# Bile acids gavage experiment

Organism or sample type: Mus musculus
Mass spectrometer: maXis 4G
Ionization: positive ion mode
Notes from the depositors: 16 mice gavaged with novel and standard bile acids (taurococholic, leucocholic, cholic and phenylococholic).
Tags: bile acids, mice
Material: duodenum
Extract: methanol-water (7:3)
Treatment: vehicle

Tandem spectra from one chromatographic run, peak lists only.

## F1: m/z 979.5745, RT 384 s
m/z,intensidade
184.070,1638
337.270,2739
361.272,1980
478.288,6904
479.293,1997
484.277,2274
500.280,1337
502.291,9999
503.289,2021
520.339,4514

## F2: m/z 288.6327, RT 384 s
m/z,intensidade
102.094,1061
104.108,1659
124.998,1183
140.986,1686
163.014,1339
181.019,1564
184.072,9999
240.098,1971
256.003,1455
274.031,2345

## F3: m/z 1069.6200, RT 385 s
m/z,intensidade
184.073,2116
520.336,4123
521.341,3330
522.345,1794
542.319,2059
544.337,9999
545.340,5112
546.345,1601
568.338,4160
1065.675,1531

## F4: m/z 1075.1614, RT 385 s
m/z,intensidade
104.107,2766
520.337,8407
521.341,4309
542.319,6655
544.336,9999
545.345,7338
566.317,3618
569.344,4543
590.317,2095
1061.668,1887

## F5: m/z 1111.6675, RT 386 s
m/z,intensidade
104.107,3210
542.319,3176
544.339,9999
545.342,3169
566.318,5366
567.325,2214
568.337,8808
569.340,2973
590.321,2451
1111.673,3501

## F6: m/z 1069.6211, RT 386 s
m/z,intensidade
184.071,3071
520.337,3610
521.344,2910
522.338,1618
542.320,3369
544.336,9999
545.341,4204
566.317,2212
568.339,4038
590.322,1852

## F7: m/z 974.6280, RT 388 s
m/z,intensidade
104.107,813
184.073,2549
313.273,934
488.259,950
496.335,1897
518.320,1239
520.337,9999
521.341,2842
522.341,737
542.321,530

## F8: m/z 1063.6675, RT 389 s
m/z,intensidade
104.107,2539
184.073,8759
496.338,9999
497.342,2379
518.322,7343
542.318,2585
544.334,2685
566.316,3176
568.335,2839
1061.655,1916

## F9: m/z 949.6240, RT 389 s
m/z,intensidade
104.107,180
184.072,9843
185.077,450
478.337,253
496.337,9999
497.340,2846
498.340,330
518.319,722
519.333,171
530.326,190

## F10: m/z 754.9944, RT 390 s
m/z,intensidade
146.980,662
184.073,9999
185.074,646
459.243,1087
478.330,306
496.338,6791
497.336,1454
498.345,384
518.323,5815
519.327,2489

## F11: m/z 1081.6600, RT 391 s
m/z,intensidade
104.104,288
184.074,4646
459.244,292
496.337,9999
497.341,3286
498.341,332
518.319,2019
519.329,815
520.335,282
1013.659,322

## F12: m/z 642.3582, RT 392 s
m/z,intensidade
140.069,889
152.070,1959
188.092,3493
206.101,1246
220.037,1014
294.070,946
339.287,9999
340.290,2585
540.306,907
558.316,1921

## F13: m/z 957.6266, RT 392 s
m/z,intensidade
184.072,7944
363.290,903
454.289,900
496.338,9999
497.340,1974
498.260,517
502.291,903
506.358,738
508.337,565
518.319,1460

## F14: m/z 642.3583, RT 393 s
m/z,intensidade
140.069,1207
152.071,1371
188.091,5234
206.104,1378
220.032,1015
339.286,9999
340.290,1977
540.309,1402
558.318,2893
559.317,867

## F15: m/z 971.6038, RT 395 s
m/z,intensidade
104.108,1373
184.070,442
459.246,674
460.238,415
496.337,5356
497.338,787
518.318,9999
519.322,1903
520.324,645
521.345,231

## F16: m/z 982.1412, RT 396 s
m/z,intensidade
104.109,184
496.283,495
496.337,5454
497.341,2466
498.342,746
518.320,9999
519.324,3269
520.315,288
526.287,247
972.617,234

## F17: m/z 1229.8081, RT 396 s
m/z,intensidade
496.339,6752
497.350,818
498.337,980
991.668,9999
992.669,4687
993.689,1113
994.674,1721
1013.647,6240
1014.655,2617
1015.684,777

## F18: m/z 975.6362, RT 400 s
m/z,intensidade
104.108,920
184.072,1548
478.322,301
496.336,9999
497.339,2702
498.345,539
518.317,798
519.319,354
522.351,920
523.361,160

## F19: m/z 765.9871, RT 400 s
m/z,intensidade
104.108,1774
184.072,1808
459.247,778
496.337,3872
497.338,859
518.319,9999
519.320,3078
522.356,1267
523.362,626
544.329,614

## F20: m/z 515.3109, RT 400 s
m/z,intensidade
86.099,175
104.107,3203
146.982,582
184.070,112
313.271,469
459.245,9999
460.247,527
478.326,204

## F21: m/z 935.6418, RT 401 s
m/z,intensidade
184.069,834
313.272,1271
339.288,444
454.294,1065
480.301,1452
481.310,574
496.336,9999
497.338,3183
498.342,790
518.314,1190

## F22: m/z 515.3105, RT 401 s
m/z,intensidade
104.108,3713
146.982,647
184.072,408
271.977,227
313.271,753
459.245,9999
460.250,418
475.168,105
478.328,235
496.336,375

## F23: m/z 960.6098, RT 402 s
m/z,intensidade
216.062,151
308.294,155
339.287,2849
340.290,718
419.252,303
462.295,1712
463.301,484
480.306,9999
481.310,3034
482.313,525

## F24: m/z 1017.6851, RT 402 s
m/z,intensidade
104.107,2226
184.072,4599
496.336,9999
497.342,2607
502.286,1577
518.321,7089
519.324,2259
522.352,6196
523.361,1462
1017.681,2593

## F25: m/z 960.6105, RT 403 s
m/z,intensidade
339.288,2541
340.291,597
419.254,314
462.296,1623
463.301,487
480.306,9999
481.310,2614
482.312,470
522.354,1261
523.357,412

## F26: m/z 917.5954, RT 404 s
m/z,intensidade
339.288,3557
340.290,833
419.254,500
438.296,4553
439.299,1058
462.297,1916
463.299,404
480.306,9999
481.309,2489
482.312,488

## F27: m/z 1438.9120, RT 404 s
m/z,intensidade
480.304,2895
481.306,630
496.338,980
522.354,9999
523.356,3125
959.613,4314
960.613,2217
961.633,612
1001.662,1446
1002.659,1080

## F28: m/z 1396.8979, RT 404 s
m/z,intensidade
438.298,1150
439.306,338
480.307,9999
481.311,2447
482.314,429
522.354,3086
523.356,994
917.598,890
959.621,967
960.614,635

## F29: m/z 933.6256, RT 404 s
m/z,intensidade
104.109,507
184.074,1038
454.289,200
478.324,343
480.308,155
496.249,138
496.339,9999
497.341,2673
498.341,597
502.283,151

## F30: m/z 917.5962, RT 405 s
m/z,intensidade
339.287,4758
340.289,1265
419.255,514
438.296,5522
439.298,1841
462.294,2578
463.298,829
480.307,9999
481.308,1867
482.360,880

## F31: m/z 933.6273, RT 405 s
m/z,intensidade
104.110,743
184.073,1412
438.305,301
478.333,420
496.336,9999
497.343,1872
522.368,327
523.357,288
544.334,440
545.350,320

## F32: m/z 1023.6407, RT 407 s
m/z,intensidade
104.108,1439
184.070,683
496.341,569
497.341,746
502.328,488
522.353,4570
523.356,1863
524.358,705
544.336,9999
545.338,3137

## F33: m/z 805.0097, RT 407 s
m/z,intensidade
104.109,2457
184.081,206
485.266,1415
518.338,235
522.361,1019
523.352,366
536.412,211
544.336,9999
545.334,3300
546.341,1164

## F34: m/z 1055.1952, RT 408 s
m/z,intensidade
104.108,1094
480.307,1798
518.313,795
522.354,9862
523.359,3308
524.354,1041
544.334,9999
545.339,3491
1044.715,873
1053.688,1842

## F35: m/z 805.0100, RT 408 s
m/z,intensidade
104.107,2590
184.072,1222
460.262,345
485.263,416
504.331,394
522.360,757
544.269,731
544.336,9999
545.344,1349
546.350,626

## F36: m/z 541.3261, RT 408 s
m/z,intensidade
86.096,236
104.108,3752
105.112,161
146.982,471
184.071,114
339.289,449
485.261,9999
486.268,598
539.317,945
541.331,173

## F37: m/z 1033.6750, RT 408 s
m/z,intensidade
480.335,658
510.347,521
518.325,511
522.354,9999
523.356,2707
524.356,757
544.337,4450
545.338,1077
546.348,372
1031.710,2047

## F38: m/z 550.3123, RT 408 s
m/z,intensidade
104.108,4128
184.073,9999
185.080,1645
314.029,1760
363.290,1579
364.292,1512
504.340,3681
522.246,1494
522.356,2663
523.365,1875

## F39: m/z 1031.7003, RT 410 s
m/z,intensidade
104.107,1689
184.074,1954
504.345,723
510.357,1407
518.323,790
522.355,9999
523.356,2812
544.335,2323
545.346,853
1031.699,490

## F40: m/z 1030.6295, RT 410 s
m/z,intensidade
104.106,1115
184.073,1571
510.362,906
511.354,873
518.320,561
522.353,9999
523.358,3347
524.363,608
544.333,1220
545.335,461

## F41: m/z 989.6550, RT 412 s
m/z,intensidade
104.109,444
184.072,1053
339.291,494
480.318,506
486.295,331
522.353,9999
523.358,4585
524.364,966
531.266,724
544.328,419

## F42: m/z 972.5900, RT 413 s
m/z,intensidade
292.298,446
446.303,465
464.311,9999
465.315,2732
466.314,585
506.322,614
508.374,1975
509.378,606
510.352,3032
511.359,1001

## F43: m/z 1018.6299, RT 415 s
m/z,intensidade
104.109,738
184.073,876
337.272,3315
338.279,543
473.267,388
508.372,1936
509.379,445
510.353,9999
511.356,2807
532.342,626

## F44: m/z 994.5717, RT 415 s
m/z,intensidade
104.104,1499
464.307,1144
473.261,1001
486.310,1183
510.370,962
530.358,1159
531.268,9999
532.282,1846
532.333,5703
533.343,2106

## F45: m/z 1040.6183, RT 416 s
m/z,intensidade
464.314,860
473.264,795
530.359,1442
531.267,9999
531.373,804
532.269,3520
532.337,7524
533.272,735
533.343,2344
570.344,868

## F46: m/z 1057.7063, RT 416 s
m/z,intensidade
104.109,1027
184.073,1294
510.352,781
511.356,493
532.327,410
548.370,9999
549.375,2942
550.377,976
553.251,1160
570.358,682

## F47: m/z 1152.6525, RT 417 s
m/z,intensidade
104.112,603
341.312,813
510.353,4060
560.331,1741
570.340,669
608.351,899
626.359,1523
644.377,9999
645.381,3447
646.392,735

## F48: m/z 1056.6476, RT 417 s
m/z,intensidade
184.070,720
337.267,406
510.358,835
544.336,1326
545.333,539
548.302,650
548.368,9999
549.371,2507
553.259,853
570.354,447

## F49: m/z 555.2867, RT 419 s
m/z,intensidade
86.095,609
98.986,748
155.008,1472
198.974,9789
216.969,632
369.332,940
461.205,9999
462.202,4087
509.276,624
553.252,2243

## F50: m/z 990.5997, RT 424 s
m/z,intensidade
164.004,250
341.303,9999
342.304,2824
343.304,496
464.308,330
482.321,2453
483.328,834
484.322,288
504.305,358
510.343,215

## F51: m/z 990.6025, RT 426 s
m/z,intensidade
341.302,9999
342.304,3850
464.316,962
480.306,767
482.321,5444
483.331,731
484.327,606
504.303,936
531.256,972
598.370,668

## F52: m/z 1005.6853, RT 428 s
m/z,intensidade
184.072,6562
185.076,512
341.304,195
496.337,160
506.354,247
524.369,9999
525.371,2027
526.376,421
546.353,673
547.355,281

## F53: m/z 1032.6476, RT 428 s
m/z,intensidade
184.072,7070
524.294,723
524.369,9999
525.371,2337
526.295,558
526.373,554
546.349,5019
547.357,3051
548.362,895
553.254,506

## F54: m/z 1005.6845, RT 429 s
m/z,intensidade
184.073,5336
185.076,276
341.302,171
482.320,619
524.368,9999
525.374,2995
526.285,445
526.370,366
527.289,248
546.349,313

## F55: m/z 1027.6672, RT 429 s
m/z,intensidade
184.071,1230
341.302,387
482.332,649
487.276,799
524.367,1557
526.282,322
546.350,9999
547.269,327
547.357,3347
548.355,748

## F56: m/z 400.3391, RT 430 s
m/z,intensidade
85.030,9999
86.032,366
129.079,292
144.102,3000
145.105,299
149.137,251
239.235,564
257.247,296
341.267,1532
400.339,5385

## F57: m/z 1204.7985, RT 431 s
m/z,intensidade
341.297,130
464.315,427
482.227,115
482.322,9999
483.326,2910
484.334,353
963.640,3454
964.640,1957
965.650,620
966.661,138

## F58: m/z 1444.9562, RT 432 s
m/z,intensidade
482.322,4541
483.324,1218
484.331,223
524.378,109
963.640,9999
964.643,5004
965.647,1321
966.657,348
1444.968,559

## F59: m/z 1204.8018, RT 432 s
m/z,intensidade
341.296,288
343.320,237
482.321,9999
483.322,2054
484.332,610
504.303,271
963.643,2773
964.651,1806
965.636,548
966.623,259

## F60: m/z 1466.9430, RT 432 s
m/z,intensidade
482.325,2272
504.301,2749
524.367,9999
525.370,4094
526.366,1723
963.643,2378
985.628,2715
986.630,2697
1005.668,981
1466.956,981

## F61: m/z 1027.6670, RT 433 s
m/z,intensidade
104.107,815
184.071,158
482.318,104
487.275,399
506.362,129
524.369,1388
525.370,319
546.351,9999
547.353,2732
548.357,467

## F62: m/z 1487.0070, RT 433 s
m/z,intensidade
524.370,9999
525.371,3083
526.373,377
546.355,176
1005.562,121
1005.688,3403
1006.691,1396
1007.702,278
1008.698,137
1047.733,175

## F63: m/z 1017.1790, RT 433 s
m/z,intensidade
140.065,218
482.328,575
504.303,391
506.315,366
524.367,9999
525.374,2160
526.383,324
546.353,4514
547.356,1611
548.353,441

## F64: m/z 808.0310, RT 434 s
m/z,intensidade
104.107,1172
184.072,1036
487.280,577
488.282,253
524.373,382
546.351,9999
547.355,2627
548.356,541
549.374,159
805.032,178

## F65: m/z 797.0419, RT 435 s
m/z,intensidade
104.108,1141
184.072,585
487.277,551
506.363,321
524.368,9467
525.372,2890
526.376,531
546.351,9999
547.354,3032
548.357,561

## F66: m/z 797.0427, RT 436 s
m/z,intensidade
104.108,1518
184.072,622
487.279,691
488.283,207
524.368,8857
525.371,2346
526.371,500
546.351,9999
547.352,3008
548.350,399

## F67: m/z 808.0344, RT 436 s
m/z,intensidade
104.107,1518
105.113,163
184.072,1218
487.275,490
488.277,140
524.370,705
546.351,9999
547.353,3449
548.363,722
805.018,165

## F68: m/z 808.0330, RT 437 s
m/z,intensidade
104.107,2407
184.071,1942
185.078,308
487.273,859
488.279,250
524.365,815
525.360,251
546.349,9999
547.354,2966
548.350,392

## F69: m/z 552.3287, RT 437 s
m/z,intensidade
104.108,2231
184.073,9999
185.074,1385
240.096,602
282.004,541
302.001,562
506.363,1820
507.366,655
524.371,2060
550.384,709

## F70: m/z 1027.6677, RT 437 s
m/z,intensidade
104.108,1210
184.074,920
487.267,488
506.353,270
524.256,200
524.367,9999
525.372,1521
546.272,222
546.348,8783
547.358,1754

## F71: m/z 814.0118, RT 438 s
m/z,intensidade
104.108,6445
105.108,635
184.072,9999
185.073,771
524.370,6904
525.378,1946
526.379,603
546.352,3850
810.599,1366
811.602,1359

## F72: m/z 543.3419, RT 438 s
m/z,intensidade
86.099,219
104.108,3935
146.981,285
184.071,143
341.304,317
487.277,9999
488.282,941
524.367,121

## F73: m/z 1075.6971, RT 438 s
m/z,intensidade
104.106,2256
524.366,4965
525.372,1683
546.351,9999
547.357,5297
548.366,1086
1070.741,1169
1071.718,3989
1072.719,1368
1073.747,1849

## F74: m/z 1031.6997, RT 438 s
m/z,intensidade
104.107,665
184.070,377
487.277,165
506.350,185
524.368,9999
525.372,2802
526.373,475
546.351,3999
547.352,1691
548.355,297

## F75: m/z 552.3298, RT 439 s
m/z,intensidade
104.106,2450
140.073,818
184.073,9999
281.997,844
300.017,690
302.014,563
506.362,572
524.364,1411
525.352,497
550.389,888

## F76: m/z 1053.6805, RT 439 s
m/z,intensidade
104.108,2015
184.072,1243
524.370,5273
525.369,3916
526.375,1643
527.380,496
546.348,9999
547.353,3027
548.358,427
1049.727,1189

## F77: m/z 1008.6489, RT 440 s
m/z,intensidade
104.106,645
184.072,978
487.282,205
506.346,162
524.300,289
524.369,9999
525.373,2529
526.372,521
546.349,1182
547.354,172

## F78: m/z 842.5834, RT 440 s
m/z,intensidade
104.108,1257
105.110,366
487.275,3100
488.284,666
524.372,1067
525.381,481
546.227,561
546.350,9999
547.351,3320
548.362,436

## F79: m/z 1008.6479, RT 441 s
m/z,intensidade
104.107,735
184.073,1595
341.298,244
506.356,394
524.370,9999
525.369,3371
526.377,687
546.351,2086
547.359,456
572.361,293

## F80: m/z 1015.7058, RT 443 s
m/z,intensidade
104.108,573
184.072,800
513.291,239
524.365,397
529.246,393
546.355,1904
547.359,872
550.384,9999
551.385,3691
552.384,495

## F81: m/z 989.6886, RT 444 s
m/z,intensidade
184.075,1032
341.306,664
466.329,1042
467.341,484
507.267,826
508.285,435
524.371,9999
525.371,2431
526.371,687
572.363,648

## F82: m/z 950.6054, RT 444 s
m/z,intensidade
184.066,709
294.317,816
313.271,1020
448.324,1030
449.316,658
466.327,9999
467.330,2683
488.307,1658
507.266,699
572.377,851

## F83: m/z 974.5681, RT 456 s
m/z,intensidade
106.050,1708
341.303,9999
342.307,2005
354.299,1576
421.267,4550
508.304,2319
509.304,1339
524.360,1069
526.310,7587
527.315,2374

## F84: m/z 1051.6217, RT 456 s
m/z,intensidade
106.049,1036
341.303,6000
421.266,2656
471.256,1093
508.302,2651
509.286,954
524.359,1753
526.310,9999
527.315,1608
528.325,1400

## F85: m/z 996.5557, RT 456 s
m/z,intensidade
341.301,1634
421.264,889
471.245,2656
472.236,804
526.311,1450
546.350,763
548.158,662
548.293,9999
549.299,3420
550.308,696

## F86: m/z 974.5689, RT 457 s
m/z,intensidade
106.051,2186
260.049,1328
341.304,9999
342.311,2329
421.265,3051
422.271,1076
508.298,3584
509.306,996
526.314,8568
527.309,2507

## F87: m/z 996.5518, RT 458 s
m/z,intensidade
106.048,939
135.005,523
341.293,714
471.241,2309
493.225,922
526.315,756
530.273,822
546.347,764
548.291,9999
549.298,1943

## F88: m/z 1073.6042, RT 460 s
m/z,intensidade
461.278,1048
521.921,595
546.343,1359
548.232,613
548.297,9999
549.297,5214
550.278,773
561.366,622
622.026,870
1073.603,977

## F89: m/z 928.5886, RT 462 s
m/z,intensidade
106.051,1741
260.049,1214
341.302,9999
342.306,1892
343.304,774
421.271,2148
508.303,2057
509.301,751
526.317,5488
527.320,1127

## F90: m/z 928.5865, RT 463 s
m/z,intensidade
106.052,1177
155.007,894
341.304,9999
342.305,2541
421.266,3923
422.267,1359
508.300,1371
509.324,882
526.313,6742
527.316,1640

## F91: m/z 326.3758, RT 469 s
m/z,intensidade
82.075,163
125.097,153
131.086,184
173.136,200
184.204,991
185.215,161
186.220,6786
187.227,765
281.089,166
326.375,9999

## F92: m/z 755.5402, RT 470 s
m/z,intensidade
184.072,7597
185.075,395
269.224,146
287.237,177
377.262,1709
378.269,424
381.237,191
401.264,9999
402.268,2446
403.271,360

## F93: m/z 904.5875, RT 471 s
m/z,intensidade
106.051,1210
341.303,9999
342.306,2575
354.298,938
401.269,834
421.267,3696
422.270,873
508.300,2140
526.311,5356
527.313,1465

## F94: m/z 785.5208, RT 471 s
m/z,intensidade
184.073,9999
185.079,979
379.281,359
401.265,1468
402.267,2571
403.271,2170
404.280,678
435.196,376
782.561,504
783.565,689

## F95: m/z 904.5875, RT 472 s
m/z,intensidade
106.049,2013
207.996,1273
341.303,9999
342.302,1515
421.267,2363
508.297,1814
509.320,1352
526.314,3130
548.294,7729
549.296,2678

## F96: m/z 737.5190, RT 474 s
m/z,intensidade
184.073,9999
245.226,1174
263.235,3320
337.271,970
377.263,3147
378.266,4394
379.269,3488
380.269,1177
411.201,1849
734.569,2099

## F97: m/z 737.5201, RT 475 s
m/z,intensidade
184.072,9999
185.076,1172
263.236,741
357.237,405
377.261,904
378.267,1614
379.274,817
411.202,432
734.564,1846
735.569,1081

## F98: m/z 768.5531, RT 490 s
m/z,intensidade
83.087,690
91.052,763
146.982,826
177.116,1027
184.073,9999
211.092,845
341.305,1634
373.226,699
627.526,2243
628.540,1144

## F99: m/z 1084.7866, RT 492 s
m/z,intensidade
373.202,346
374.226,133
697.393,159
697.472,574
698.477,298
754.536,210
756.547,9999
757.552,3989
758.557,1240
759.562,286

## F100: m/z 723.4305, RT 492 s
m/z,intensidade
184.068,692
373.170,309
373.210,9999
374.211,2287
375.215,358
391.279,294
394.293,3557
395.295,1056
396.287,377
664.467,377

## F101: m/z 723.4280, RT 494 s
m/z,intensidade
136.078,566
136.125,432
184.075,2257
209.078,493
373.211,9999
374.215,1258
375.226,566
394.290,3654
478.323,523
542.480,687

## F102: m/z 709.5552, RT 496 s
m/z,intensidade
184.071,413
351.224,251
353.264,9999
354.267,2108
355.222,133
355.272,374
379.280,7841
380.282,1362
381.185,115
381.285,173

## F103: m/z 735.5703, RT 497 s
m/z,intensidade
125.000,108
184.073,9247
185.075,487
379.279,9999
380.283,2340
381.287,271
735.576,129

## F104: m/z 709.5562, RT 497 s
m/z,intensidade
349.207,154
350.216,125
351.224,115
353.265,9999
354.268,2088
355.276,162
379.218,111
379.280,8070
380.283,1893
381.284,446

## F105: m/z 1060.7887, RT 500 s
m/z,intensidade
146.980,412
349.210,734
697.479,1028
698.488,405
734.398,125
736.372,173
756.553,9999
757.554,4243
758.549,959
759.549,219

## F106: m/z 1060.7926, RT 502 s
m/z,intensidade
349.209,1975
350.213,731
379.284,249
697.478,659
756.555,9999
757.558,3454
758.559,1077
759.553,243
759.593,231
780.548,322

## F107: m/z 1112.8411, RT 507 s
m/z,intensidade
697.475,769
698.482,191
755.543,142
756.548,9999
757.494,286
757.553,4917
758.548,1099
780.545,245
782.557,318
783.560,139

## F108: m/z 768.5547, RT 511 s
m/z,intensidade
119.089,549
131.085,742
133.085,561
146.982,1787
184.073,9999
185.075,893
191.129,601
585.486,771
627.521,2091
628.534,964

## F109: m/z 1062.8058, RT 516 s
m/z,intensidade
146.981,1077
361.276,395
465.222,401
593.190,464
697.466,1059
698.473,887
756.547,9999
757.554,5092
758.555,1700
782.567,424

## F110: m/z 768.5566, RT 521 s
m/z,intensidade
146.982,2082
164.002,523
184.073,9999
185.074,658
186.083,565
341.313,789
627.532,1653
628.527,952
629.546,490
707.478,514

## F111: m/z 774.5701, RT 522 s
m/z,intensidade
100.115,759
147.103,580
184.074,9999
185.080,742
385.272,1193
440.374,622
459.246,673
628.506,1909
629.528,588
668.424,597

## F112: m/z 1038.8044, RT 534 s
m/z,intensidade
86.098,306
573.478,311
574.480,330
697.469,1372
698.476,422
699.491,306
756.546,9999
757.546,4277
758.555,1399
782.573,340

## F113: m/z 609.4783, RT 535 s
m/z,intensidade
125.003,1112
184.072,1841
253.133,533
283.260,631
291.115,496
303.156,518
327.226,9999
328.225,3125
329.229,518
409.262,533

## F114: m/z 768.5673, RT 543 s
m/z,intensidade
133.086,524
146.983,1052
163.995,357
184.071,9999
185.072,377
341.300,1255
342.308,381
439.328,481
626.517,381
627.529,846

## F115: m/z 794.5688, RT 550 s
m/z,intensidade
89.065,1249
184.072,9999
191.124,1072
723.488,655
734.572,646
756.547,1045
760.586,788
780.554,638
782.513,646
791.517,629

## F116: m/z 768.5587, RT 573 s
m/z,intensidade
146.985,1154
147.104,583
164.010,982
184.072,9999
185.071,572
219.157,677
341.296,1138
423.205,533
626.520,538
627.537,1193

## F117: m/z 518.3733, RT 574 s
m/z,intensidade
135.001,908
249.063,1176
305.128,2641
306.136,1156
361.189,9999
362.190,1763
363.199,468
417.255,2624
418.253,1636
473.315,903

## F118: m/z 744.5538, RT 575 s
m/z,intensidade
135.001,591
146.983,497
177.112,575
184.072,9999
191.127,763
211.093,455
336.925,716
603.531,4194
604.529,1130
605.548,481
